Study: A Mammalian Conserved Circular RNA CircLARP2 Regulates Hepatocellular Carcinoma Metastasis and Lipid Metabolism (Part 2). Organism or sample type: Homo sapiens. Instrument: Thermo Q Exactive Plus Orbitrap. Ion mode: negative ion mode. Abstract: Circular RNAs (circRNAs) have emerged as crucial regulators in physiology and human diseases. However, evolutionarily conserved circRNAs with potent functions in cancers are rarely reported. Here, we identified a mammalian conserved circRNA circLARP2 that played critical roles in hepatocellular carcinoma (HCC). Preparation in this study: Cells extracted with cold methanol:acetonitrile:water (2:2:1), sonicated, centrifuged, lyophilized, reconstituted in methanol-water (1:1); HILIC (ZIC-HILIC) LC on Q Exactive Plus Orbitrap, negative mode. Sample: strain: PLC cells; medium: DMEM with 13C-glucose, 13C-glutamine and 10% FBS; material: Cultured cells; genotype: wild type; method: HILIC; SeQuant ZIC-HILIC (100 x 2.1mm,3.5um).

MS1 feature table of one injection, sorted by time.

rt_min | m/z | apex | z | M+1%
13.77 | 724.795 | 2.2e5 | - | -
13.78 | 438.864 | 1.0e6 | - | -
13.78 | 232.891 | 1.0e6 | - | -
13.78 | 656.807 | 8.9e5 | 1 | 14
13.78 | 280.892 | 8.2e5 | - | -
13.78 | 718.778 | 7.9e5 | - | -
13.78 | 486.882 | 7.7e5 | 1 | 25
13.78 | 456.837 | 6.5e5 | - | -
13.78 | 278.877 | 6.5e5 | - | -
13.78 | 149.937 | 6.4e5 | - | -
13.78 | 524.825 | 5.9e5 | - | -
13.78 | 130.966 | 5.6e5 | - | -
13.78 | 600.776 | 5.5e5 | 1 | 24
13.78 | 668.763 | 5.5e5 | - | -
13.78 | 175.951 | 5.1e5 | - | -
13.78 | 312.857 | 5.1e5 | - | -
13.78 | 132.982 | 4.8e5 | - | -
13.78 | 554.869 | 4.6e5 | - | -
13.78 | 279.894 | 4.5e5 | - | -
13.78 | 234.887 | 4.5e5 | - | -
13.78 | 586.796 | 4.3e5 | - | -
13.78 | 654.784 | 4.0e5 | - | -
13.78 | 394.867 | 4.0e5 | - | -
13.78 | 548.852 | 4.0e5 | - | -
13.78 | 592.813 | 4.0e5 | - | -
13.78 | 736.750 | 3.9e5 | - | -
13.78 | 138.890 | 3.8e5 | - | -
13.78 | 616.840 | 3.7e5 | - | -
13.78 | 316.851 | 3.6e5 | - | -
13.78 | 568.823 | 3.4e5 | - | -
13.78 | 566.825 | 3.4e5 | - | -
13.78 | 670.759 | 3.3e5 | - | -
13.78 | 303.912 | 3.3e5 | - | -
13.78 | 786.766 | 3.3e5 | - | -
13.78 | 321.904 | 3.2e5 | - | -
13.78 | 312.866 | 3.0e5 | - | -
13.78 | 574.839 | 2.8e5 | - | -
13.78 | 634.813 | 2.6e5 | - | -
13.78 | 183.898 | 2.6e5 | - | -
13.78 | 604.768 | 2.6e5 | - | -
13.78 | 337.862 | 2.5e5 | - | -
13.78 | 676.775 | 2.4e5 | - | -
13.78 | 236.885 | 2.1e5 | - | -
13.78 | 604.794 | 2.1e5 | - | -
13.78 | 526.821 | 2.1e5 | - | -
13.78 | 341.856 | 2.1e5 | - | -
13.78 | 101.952 | 2.0e5 | - | -
13.78 | 182.946 | 2.0e5 | - | -
13.78 | 164.969 | 1.9e5 | - | -
13.78 | 137.910 | 1.9e5 | - | -
13.78 | 133.018 | 1.8e5 | - | -
13.78 | 656.780 | 1.8e5 | - | -
13.78 | 217.112 | 1.7e5 | - | -
13.78 | 510.804 | 1.7e5 | - | -
13.78 | 536.806 | 1.7e5 | - | -
13.78 | 798.721 | 1.6e5 | - | -
13.78 | 704.799 | 1.6e5 | - | -
13.78 | 108.899 | 1.6e5 | - | -
13.78 | 145.942 | 9.1e5 | - | -
13.78 | 189.932 | 9.1e5 | - | -
13.78 | 638.834 | 8.8e5 | 1 | 11
13.78 | 203.060 | 8.5e5 | - | -
13.78 | 700.805 | 7.9e5 | 1 | 17
13.78 | 314.853 | 3.9e5 | - | -
13.78 | 720.774 | 3.9e5 | - | -
13.78 | 449.847 | 3.6e5 | - | -
13.78 | 780.748 | 3.6e5 | - | -
13.78 | 456.862 | 3.2e5 | - | -
13.78 | 636.810 | 3.1e5 | - | -
13.78 | 762.776 | 3.0e5 | - | -
13.78 | 313.855 | 2.7e5 | - | -
13.78 | 586.821 | 2.7e5 | - | -
13.78 | 830.763 | 2.6e5 | - | -
13.78 | 309.861 | 2.6e5 | - | -
13.78 | 768.793 | 2.4e5 | - | -
13.78 | 848.736 | 2.4e5 | - | -
13.78 | 712.761 | 2.4e5 | - | -
13.78 | 125.884 | 2.3e5 | - | -
13.78 | 467.820 | 2.1e5 | - | -
13.78 | 694.788 | 2.1e5 | - | -
13.78 | 672.756 | 2.1e5 | - | -
13.78 | 127.873 | 2.1e5 | - | -
13.78 | 129.879 | 2.0e5 | - | -
13.78 | 387.877 | 1.9e5 | - | -
13.78 | 753.538 | 1.8e5 | - | -
13.78 | 442.816 | 1.8e5 | - | -
13.78 | 782.744 | 1.8e5 | - | -
13.78 | 654.809 | 1.7e5 | - | -
13.78 | 246.936 | 1.7e5 | - | -
13.78 | 275.899 | 1.6e5 | - | -
13.78 | 640.764 | 1.6e5 | - | -
13.78 | 305.909 | 1.6e5 | - | -
13.78 | 850.732 | 1.5e5 | - | -
13.79 | 294.885 | 6.5e5 | - | -
13.79 | 179.903 | 3.6e5 | - | -
13.79 | 218.982 | 2.2e5 | - | -
13.79 | 132.923 | 2.0e5 | - | -
13.79 | 518.833 | 2.0e5 | - | -
13.79 | 139.908 | 1.7e5 | - | -
13.79 | 222.878 | 1.6e5 | - | -
